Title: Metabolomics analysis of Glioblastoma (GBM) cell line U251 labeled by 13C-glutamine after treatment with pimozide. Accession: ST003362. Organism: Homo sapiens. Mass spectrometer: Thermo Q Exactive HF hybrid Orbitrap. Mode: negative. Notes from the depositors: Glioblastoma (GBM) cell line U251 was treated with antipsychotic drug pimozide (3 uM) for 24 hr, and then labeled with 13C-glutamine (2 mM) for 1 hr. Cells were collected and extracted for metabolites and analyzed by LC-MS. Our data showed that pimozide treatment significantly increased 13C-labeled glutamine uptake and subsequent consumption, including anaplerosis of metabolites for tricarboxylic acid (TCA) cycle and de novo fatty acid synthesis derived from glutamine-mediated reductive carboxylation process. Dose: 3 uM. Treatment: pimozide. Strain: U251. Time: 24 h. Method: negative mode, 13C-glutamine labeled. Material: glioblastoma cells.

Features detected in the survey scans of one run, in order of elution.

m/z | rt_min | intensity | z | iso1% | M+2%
568.022 | 6.95 | 2.4e5 | - | - | -
84.991 | 6.95 | 3.3e5 | - | - | -
302.101 | 6.96 | 6.7e5 | - | - | -
656.885 | 6.97 | 2.2e5 | - | - | -
119.017 | 6.97 | 2.8e5 | - | - | -
187.005 | 6.98 | 2.8e5 | - | - | -
182.991 | 6.98 | 3.1e5 | - | - | -
603.916 | 6.98 | 3.0e5 | - | - | -
115.004 | 6.98 | 3.0e5 | - | - | -
577.975 | 6.98 | 2.9e5 | - | - | -
685.919 | 6.99 | 2.4e5 | - | - | -
705.940 | 6.99 | 2.0e5 | - | - | -
386.939 | 6.99 | 3.3e5 | - | - | -
759.911 | 6.99 | 2.5e5 | - | - | -
718.909 | 6.99 | 2.3e5 | - | - | -
196.993 | 6.99 | 3.0e5 | - | - | -
820.890 | 7.00 | 2.5e5 | - | - | -
176.000 | 7.00 | 5.7e5 | - | - | -
108.012 | 7.00 | 3.7e5 | - | - | -
353.037 | 7.01 | 2.3e5 | - | - | -
349.024 | 7.01 | 2.3e5 | - | - | -
355.043 | 7.01 | 3.1e5 | - | - | -
423.031 | 7.01 | 2.3e5 | - | - | -
391.133 | 7.01 | 6.9e5 | - | - | -
600.049 | 7.01 | 5.8e5 | - | - | -
668.037 | 7.01 | 5.4e5 | - | - | -
736.025 | 7.01 | 4.1e5 | - | - | -
625.991 | 7.01 | 4.0e5 | - | - | -
220.070 | 7.01 | 3.7e5 | - | - | -
208.037 | 7.01 | 2.6e5 | - | - | -
376.022 | 7.01 | 2.2e5 | - | - | -
302.027 | 7.01 | 2.0e5 | - | - | -
132.068 | 7.02 | 1.6e6 | - | - | -
145.062 | 7.02 | 1.1e6 | - | - | -
149.075 | 7.02 | 1.1e6 | - | - | -
133.052 | 7.02 | 8.1e5 | - | - | -
722.009 | 7.02 | 5.6e5 | - | - | -
532.062 | 7.02 | 4.7e5 | - | - | -
707.994 | 7.02 | 4.1e5 | - | - | -
281.036 | 7.02 | 3.7e5 | - | - | -
527.107 | 7.02 | 3.4e5 | - | - | -
464.075 | 7.02 | 2.9e5 | - | - | -
367.052 | 7.02 | 2.3e5 | - | - | -
438.001 | 7.02 | 2.3e5 | - | - | -
127.051 | 7.02 | 1.9e5 | - | - | -
217.062 | 7.02 | 8.8e5 | - | - | -
459.121 | 7.02 | 4.1e5 | - | - | -
152.083 | 7.02 | 2.6e5 | - | - | -
213.049 | 7.02 | 1.0e6 | - | - | -
323.146 | 7.02 | 7.2e5 | - | - | -
285.050 | 7.02 | 3.9e5 | - | - | -
370.015 | 7.02 | 2.4e5 | - | - | -
804.012 | 7.02 | 2.4e5 | - | - | -
473.136 | 7.02 | 2.3e5 | - | - | -
518.046 | 7.02 | 1.6e6 | 1 | 7 | -
450.059 | 7.02 | 1.5e6 | - | - | -
490.015 | 7.02 | 1.5e6 | - | - | -
572.018 | 7.02 | 1.5e6 | - | - | -
586.034 | 7.02 | 1.2e6 | - | - | -
382.072 | 7.02 | 1.1e6 | - | - | -
654.022 | 7.02 | 9.2e5 | - | - | -
558.003 | 7.02 | 7.6e5 | - | - | -
314.085 | 7.02 | 5.3e5 | - | - | -
789.998 | 7.02 | 2.9e5 | - | - | -
151.076 | 7.02 | 2.8e5 | - | - | -
541.123 | 7.02 | 2.7e5 | - | - | -
369.059 | 7.02 | 2.6e5 | - | - | -
640.006 | 7.03 | 7.4e5 | - | - | -
219.070 | 7.03 | 3.0e5 | - | - | -
182.977 | 7.03 | 4.1e5 | - | - | -
345.982 | 7.04 | 1.7e6 | - | - | -
399.954 | 7.04 | 1.6e6 | - | - | -
467.941 | 7.04 | 1.2e6 | - | - | -
617.933 | 7.04 | 5.9e5 | - | - | -
848.923 | 7.05 | 3.2e5 | - | - | -
277.995 | 7.05 | 1.1e6 | - | - | -
400.955 | 7.05 | 6.1e5 | - | - | -
468.942 | 7.05 | 4.2e5 | - | - | -
109.986 | 7.05 | 3.5e5 | - | - | -
698.932 | 7.06 | 1.8e6 | - | - | -
440.997 | 7.06 | 1.7e6 | - | - | -
588.897 | 7.06 | 8.7e5 | - | - | -
385.938 | 7.06 | 7.5e5 | - | - | -
646.917 | 7.06 | 4.7e5 | - | - | -
414.971 | 7.06 | 4.6e5 | - | - | -
759.912 | 7.06 | 2.5e5 | - | - | -
672.991 | 7.06 | 2.5e5 | - | - | -
700.888 | 7.06 | 2.3e5 | - | - | -
536.928 | 7.06 | 2.2e5 | - | - | -
455.013 | 7.06 | 2.3e5 | - | - | -
346.983 | 7.06 | 5.1e5 | - | - | -
656.885 | 7.06 | 2.1e5 | - | - | -
800.913 | 7.06 | 2.0e5 | - | - | -
713.949 | 7.06 | 1.9e5 | - | - | -
481.957 | 7.07 | 1.4e6 | - | - | -
766.920 | 7.07 | 7.8e5 | - | - | -
590.987 | 7.07 | 7.5e5 | - | - | -
603.915 | 7.07 | 3.5e5 | - | - | -
820.891 | 7.07 | 2.7e5 | - | - | -
718.909 | 7.07 | 2.9e5 | - | - | -
732.925 | 7.07 | 3.3e5 | - | - | -
739.935 | 7.07 | 2.6e5 | - | - | -
454.927 | 7.07 | 2.1e5 | - | - | -
712.949 | 7.07 | 1.2e6 | - | - | -
495.972 | 7.07 | 9.0e5 | 1 | 29 | -
848.922 | 7.07 | 3.3e5 | - | - | -
691.925 | 7.07 | 2.9e5 | - | - | -
660.933 | 7.07 | 2.4e5 | - | - | -
563.959 | 7.08 | 8.3e5 | - | - | -
199.033 | 7.08 | 3.1e5 | - | - | -
131.046 | 7.08 | 2.4e5 | - | - | -
521.912 | 7.08 | 2.3e5 | - | - | -
658.975 | 7.08 | 9.5e5 | - | - | -
670.900 | 7.08 | 8.1e5 | - | - | -
264.980 | 7.08 | 7.2e5 | - | - | -
535.928 | 7.08 | 6.9e5 | - | - | -
752.905 | 7.08 | 6.6e5 | - | - | -
780.935 | 7.08 | 5.8e5 | - | - | -
685.918 | 7.08 | 2.4e5 | - | - | -
807.920 | 7.08 | 2.4e5 | - | - | -
195.992 | 7.08 | 9.5e5 | - | - | -
550.945 | 7.08 | 3.2e5 | - | - | -
705.940 | 7.08 | 2.6e5 | - | - | -
453.926 | 7.09 | 4.0e5 | - | - | -
381.018 | 7.09 | 3.6e5 | - | - | -
657.931 | 7.09 | 2.3e5 | - | - | -
142.020 | 7.09 | 4.3e5 | - | - | -
196.993 | 7.09 | 2.9e5 | - | - | -
245.043 | 7.09 | 1.4e6 | - | - | -
313.030 | 7.09 | 7.7e5 | - | - | -
160.062 | 7.09 | 7.4e5 | - | - | -
684.917 | 7.10 | 1.6e6 | - | - | -
549.943 | 7.10 | 9.2e5 | - | - | -
427.985 | 7.10 | 7.4e5 | - | - | -
250.030 | 7.10 | 5.7e5 | - | - | -
523.000 | 7.10 | 5.7e5 | - | - | -
726.964 | 7.10 | 5.0e5 | - | - | -
318.018 | 7.10 | 3.9e5 | - | - | -
725.918 | 7.10 | 3.5e5 | - | - | -
794.951 | 7.10 | 2.9e5 | - | - | -
699.933 | 7.10 | 2.7e5 | - | - | -
773.928 | 7.10 | 2.6e5 | - | - | -
564.961 | 7.10 | 2.5e5 | - | - | -
182.043 | 7.10 | 6.6e5 | - | - | -
738.889 | 7.10 | 2.7e5 | - | - | -
278.996 | 7.10 | 2.9e5 | - | - | -
413.970 | 7.11 | 1.4e6 | - | - | -
373.010 | 7.11 | 8.4e5 | - | - | -
223.020 | 7.11 | 5.0e5 | - | - | -
482.957 | 7.11 | 4.7e5 | - | - | -
834.906 | 7.11 | 3.5e5 | - | - | -
195.051 | 7.11 | 6.7e5 | - | - | -
359.997 | 7.11 | 5.6e5 | 1 | 22 | -
376.086 | 7.11 | 2.6e5 | - | - | -
176.056 | 7.11 | 2.3e5 | - | - | -
129.005 | 7.11 | 7.9e5 | - | - | -
645.962 | 7.11 | 3.9e5 | - | - | -
308.099 | 7.11 | 2.8e5 | - | - | -
631.947 | 7.12 | 5.8e5 | - | - | -
532.020 | 7.12 | 3.3e5 | - | - | -
600.007 | 7.13 | 2.3e5 | - | - | -
142.012 | 7.13 | 7.4e5 | - | - | -
423.044 | 7.13 | 1.7e6 | - | - | -
415.078 | 7.13 | 1.0e6 | - | - | -
500.030 | 7.13 | 5.5e5 | - | - | -
355.057 | 7.13 | 4.5e5 | - | - | -
402.065 | 7.13 | 4.3e5 | - | - | -
621.990 | 7.13 | 3.7e5 | - | - | -
331.067 | 7.13 | 3.3e5 | - | - | -
465.036 | 7.13 | 3.1e5 | - | - | -
292.003 | 7.13 | 2.5e5 | - | - | -
641.023 | 7.13 | 2.3e5 | - | - | -
309.086 | 7.13 | 2.2e5 | - | - | -
400.058 | 7.13 | 2.0e5 | - | - | -
412.019 | 7.13 | 1.8e5 | - | - | -
403.059 | 7.14 | 2.7e5 | - | - | -
410.061 | 7.14 | 1.4e6 | 1 | 17 | -
491.031 | 7.14 | 1.3e6 | - | - | -
554.002 | 7.14 | 8.3e5 | - | - | -
559.019 | 7.14 | 5.3e5 | - | - | -
505.046 | 7.14 | 3.7e5 | - | - | -
591.988 | 7.14 | 2.0e5 | - | - | -
469.049 | 7.14 | 1.2e6 | - | - | -
350.040 | 7.14 | 6.2e5 | - | - | -
568.018 | 7.14 | 4.8e5 | - | - | -
478.048 | 7.14 | 4.6e5 | - | - | -
509.985 | 7.14 | 4.6e5 | - | - | -
636.006 | 7.14 | 4.0e5 | - | - | -
573.035 | 7.14 | 3.5e5 | - | - | -
483.065 | 7.14 | 3.4e5 | - | - | -
537.036 | 7.14 | 3.2e5 | - | - | -
432.043 | 7.14 | 3.1e5 | - | - | -
419.030 | 7.14 | 3.1e5 | - | - | -
627.007 | 7.14 | 2.6e5 | - | - | -
437.059 | 7.14 | 2.2e5 | - | - | -
332.071 | 7.14 | 2.1e5 | - | - | -
335.071 | 7.14 | 3.0e5 | - | - | -
74.025 | 7.15 | 3.5e5 | - | - | -
691.924 | 7.15 | 2.2e5 | - | - | -
156.028 | 7.15 | 2.1e5 | - | - | -
713.947 | 7.15 | 2.1e5 | - | - | -
441.997 | 7.16 | 2.9e5 | - | - | -
659.975 | 7.16 | 2.5e5 | - | - | -
524.958 | 7.18 | 2.6e5 | - | - | -
714.905 | 7.18 | 2.3e5 | - | - | -
161.046 | 7.18 | 3.2e5 | - | - | -
725.917 | 7.18 | 2.0e5 | - | - | -
700.890 | 7.20 | 1.9e5 | - | - | -
592.946 | 7.20 | 2.5e5 | - | - | -
210.962 | 7.20 | 2.4e5 | - | - | -
304.965 | 7.21 | 4.8e5 | - | - | -
186.939 | 7.21 | 2.7e5 | - | - | -
347.940 | 7.21 | 1.8e5 | - | - | -
394.935 | 7.22 | 2.3e5 | - | - | -
254.926 | 7.22 | 4.4e5 | - | - | -
326.947 | 7.22 | 2.4e5 | - | - | -
96.970 | 7.22 | 6.9e5 | - | - | -
318.981 | 7.22 | 1.9e5 | - | - | -
236.978 | 7.22 | 9.7e5 | - | - | -
374.969 | 7.22 | 2.8e5 | - | - | -
215.010 | 7.22 | 2.6e5 | - | - | -
60.016 | 7.22 | 1.8e5 | - | - | -
168.991 | 7.23 | 8.4e5 | - | - | -
525.974 | 7.23 | 2.6e5 | - | - | -
389.999 | 7.23 | 6.8e5 | - | - | -
594.984 | 7.23 | 4.8e5 | - | - | -
130.087 | 7.23 | 2.1e5 | - | - | -
375.984 | 7.24 | 5.8e5 | - | - | -
541.012 | 7.24 | 5.7e5 | - | - | -
512.981 | 7.24 | 5.6e5 | - | - | -
457.987 | 7.24 | 4.2e5 | - | - | -
521.980 | 7.24 | 3.8e5 | - | - | -
608.999 | 7.24 | 3.5e5 | - | - | -
535.995 | 7.24 | 2.7e5 | - | - | -
472.003 | 7.24 | 2.6e5 | - | - | -
580.968 | 7.24 | 2.2e5 | - | - | -
662.971 | 7.24 | 2.2e5 | - | - | -
443.971 | 7.24 | 2.1e5 | - | - | -
589.967 | 7.24 | 1.9e5 | - | - | -
337.049 | 7.24 | 1.9e5 | - | - | -
459.009 | 7.25 | 1.4e6 | 1 | 5 | -
371.990 | 7.25 | 1.4e6 | - | - | -
322.013 | 7.25 | 9.8e5 | - | - | -
526.996 | 7.25 | 8.6e5 | - | - | -
439.977 | 7.25 | 5.2e5 | - | - | -
404.016 | 7.25 | 3.1e5 | - | - | -
555.028 | 7.25 | 2.3e5 | - | - | -
460.968 | 7.25 | 2.1e5 | - | - | -
240.010 | 7.25 | 1.6e6 | - | - | -
307.997 | 7.25 | 1.4e6 | - | - | -
444.994 | 7.25 | 1.2e6 | - | - | -
254.026 | 7.25 | 8.4e5 | - | - | -
405.038 | 7.25 | 6.0e5 | - | - | -
284.098 | 7.25 | 4.6e5 | - | - | -
375.000 | 7.25 | 3.4e5 | - | - | -
507.964 | 7.25 | 2.8e5 | - | - | -
336.028 | 7.25 | 2.7e5 | - | - | -
389.016 | 7.25 | 2.5e5 | - | - | -
676.987 | 7.25 | 2.4e5 | - | - | -
453.233 | 7.25 | 2.3e5 | - | - | -
306.008 | 7.25 | 2.2e5 | - | - | -
450.059 | 7.25 | 2.2e5 | - | - | -
311.024 | 7.25 | 1.9e5 | - | - | -
386.005 | 7.25 | 1.1e6 | 1 | 18 | -
473.025 | 7.25 | 6.7e5 | - | - | -
387.114 | 7.25 | 5.6e5 | - | - | -
406.996 | 7.25 | 3.5e5 | - | - | -
468.008 | 7.25 | 3.0e5 | - | - | -
518.046 | 7.25 | 2.0e5 | - | - | -
504.030 | 7.25 | 1.9e5 | - | - | -
318.018 | 7.25 | 1.4e6 | 1 | 9 | -
368.054 | 7.25 | 7.4e5 | - | - | -
500.036 | 7.25 | 7.0e5 | - | - | -
453.993 | 7.25 | 6.5e5 | 1 | 13 | -
436.043 | 7.25 | 3.6e5 | - | - | -
333.155 | 7.25 | 3.6e5 | - | - | -
407.192 | 7.25 | 3.6e5 | - | - | -
568.023 | 7.25 | 3.4e5 | - | - | -
435.059 | 7.25 | 3.0e5 | - | - | -
308.016 | 7.25 | 2.9e5 | - | - | -
427.032 | 7.25 | 2.7e5 | - | - | -
582.039 | 7.25 | 2.7e5 | - | - | -
587.056 | 7.25 | 2.5e5 | - | - | -
321.155 | 7.25 | 2.2e5 | - | - | -
99.045 | 7.25 | 2.0e5 | - | - | -
343.042 | 7.25 | 1.9e5 | - | - | -
382.072 | 7.25 | 1.9e5 | - | - | -
650.026 | 7.25 | 1.8e5 | - | - | -
437.065 | 7.26 | 1.5e6 | - | - | -
171.038 | 7.26 | 1.1e6 | - | - | -
300.069 | 7.26 | 1.1e6 | - | - | -
324.993 | 7.26 | 8.8e5 | - | - | -
307.012 | 7.26 | 8.3e5 | - | - | -
337.065 | 7.26 | 7.4e5 | - | - | -
295.052 | 7.26 | 4.8e5 | - | - | -
395.192 | 7.26 | 4.2e5 | - | - | -
385.052 | 7.26 | 4.1e5 | - | - | -
451.081 | 7.26 | 3.5e5 | - | - | -
321.028 | 7.26 | 3.2e5 | 1 | 32 | -
363.039 | 7.26 | 3.0e5 | - | - | -
253.041 | 7.26 | 2.3e5 | - | - | -
469.228 | 7.26 | 2.2e5 | - | - | -
446.064 | 7.26 | 2.2e5 | - | - | -
268.041 | 7.26 | 2.0e5 | - | - | -
641.028 | 7.26 | 1.9e5 | - | - | -
161.994 | 7.26 | 1.9e5 | - | - | -
145.050 | 7.26 | 1.8e5 | - | - | -
278.087 | 7.26 | 1.6e6 | - | - | -
432.049 | 7.26 | 1.3e6 | - | - | -
240.028 | 7.26 | 7.3e5 | - | - | -
359.044 | 7.26 | 6.8e5 | - | - | -
131.045 | 7.26 | 6.4e5 | - | - | -
105.066 | 7.26 | 6.1e5 | - | - | -
367.072 | 7.26 | 5.3e5 | - | - | -
560.095 | 7.26 | 4.2e5 | - | - | -
152.060 | 7.26 | 3.8e5 | - | - | -
516.130 | 7.26 | 3.6e5 | - | - | -
573.040 | 7.26 | 3.4e5 | - | - | -
132.049 | 7.26 | 2.8e5 | - | - | -
362.055 | 7.26 | 2.5e5 | - | - | -
250.030 | 7.26 | 1.1e6 | - | - | -
505.052 | 7.26 | 8.1e5 | - | - | -
273.070 | 7.26 | 7.6e5 | 1 | 13 | -
74.025 | 7.26 | 7.6e5 | - | - | -
543.129 | 7.26 | 4.8e5 | - | - | -
538.112 | 7.26 | 4.8e5 | - | - | -
346.093 | 7.26 | 3.8e5 | - | - | -
514.051 | 7.26 | 3.8e5 | - | - | -
343.083 | 7.26 | 3.5e5 | - | - | -
565.112 | 7.26 | 3.5e5 | - | - | -
87.009 | 7.26 | 2.1e5 | - | - | -
519.068 | 7.26 | 3.2e5 | - | - | -
521.148 | 7.26 | 2.7e5 | - | - | -
453.039 | 7.26 | 2.5e5 | - | - | -
344.085 | 7.26 | 2.5e5 | - | - | -
153.067 | 7.27 | 8.1e5 | - | - | -
340.073 | 7.27 | 3.6e5 | - | - | -
209.021 | 7.27 | 2.5e5 | - | - | -
154.948 | 7.27 | 2.2e5 | - | - | -
187.997 | 7.27 | 2.1e5 | - | - | -
655.044 | 7.27 | 2.0e5 | - | - | -
323.107 | 7.27 | 8.8e5 | - | - | -
345.089 | 7.27 | 8.2e5 | - | - | -
321.101 | 7.27 | 4.2e5 | - | - | -
324.111 | 7.27 | 3.4e5 | - | - | -
380.036 | 7.27 | 3.4e5 | - | - | -
322.103 | 7.27 | 3.0e5 | - | - | -
363.069 | 7.27 | 3.0e5 | - | - | -
310.022 | 7.27 | 2.6e5 | - | - | -
167.018 | 7.27 | 2.4e5 | - | - | -
129.039 | 7.27 | 2.0e5 | - | - | -
148.053 | 7.27 | 1.5e6 | - | - | -
218.047 | 7.27 | 7.7e5 | - | - | -
251.989 | 7.27 | 7.1e5 | - | - | -
235.024 | 7.27 | 4.5e5 | - | - | -
358.053 | 7.27 | 3.3e5 | - | - | -
339.009 | 7.27 | 3.3e5 | - | - | -
152.068 | 7.27 | 2.2e5 | - | - | -
193.017 | 7.27 | 2.1e5 | - | - | -
257.006 | 7.27 | 1.6e6 | - | - | -
228.049 | 7.27 | 1.2e6 | 1 | 8 | -
315.081 | 7.27 | 8.7e5 | - | - | -
318.091 | 7.27 | 3.9e5 | - | - | -
400.021 | 7.27 | 3.0e5 | - | - | -
189.039 | 7.27 | 2.7e5 | - | - | -
448.022 | 7.27 | 2.2e5 | - | - | -
195.051 | 7.27 | 2.2e5 | - | - | -
533.094 | 7.27 | 2.1e5 | - | - | -
271.021 | 7.27 | 2.0e5 | - | - | -
317.160 | 7.27 | 2.0e5 | - | - | -
336.071 | 7.27 | 2.0e5 | - | - | -
511.114 | 7.27 | 1.9e5 | - | - | -
392.980 | 7.28 | 4.6e5 | - | - | -
379.197 | 7.28 | 3.7e5 | - | - | -
391.197 | 7.28 | 3.0e5 | - | - | -
474.983 | 7.28 | 2.9e5 | - | - | -
387.963 | 7.28 | 2.3e5 | - | - | -
465.233 | 7.28 | 2.1e5 | - | - | -
103.015 | 7.28 | 2.2e5 | - | - | -
542.970 | 7.28 | 2.0e5 | - | - | -
481.229 | 7.29 | 2.2e5 | - | - | -
277.995 | 7.30 | 3.0e5 | - | - | -
440.997 | 7.31 | 2.9e5 | - | - | -
578.930 | 7.31 | 2.0e5 | - | - | -
480.953 | 7.31 | 1.7e6 | 1 | 11 | 3
466.938 | 7.31 | 1.5e6 | 1 | 10 | -
346.937 | 7.31 | 1.0e6 | - | - | -
494.969 | 7.31 | 9.5e5 | - | - | -
548.940 | 7.31 | 7.8e5 | - | - | -
428.940 | 7.31 | 6.0e5 | - | - | -
399.954 | 7.31 | 2.8e5 | - | - | -
413.970 | 7.31 | 2.4e5 | - | - | -
550.899 | 7.31 | 2.4e5 | - | - | -
644.960 | 7.31 | 2.1e5 | - | - | -
452.922 | 7.31 | 6.0e5 | - | - | -
345.982 | 7.31 | 3.7e5 | - | - | -
292.965 | 7.31 | 3.1e5 | - | - | -
576.972 | 7.31 | 2.7e5 | - | - | -
602.913 | 7.31 | 2.5e5 | - | - | -
562.957 | 7.32 | 5.8e5 | 1 | 9 | -
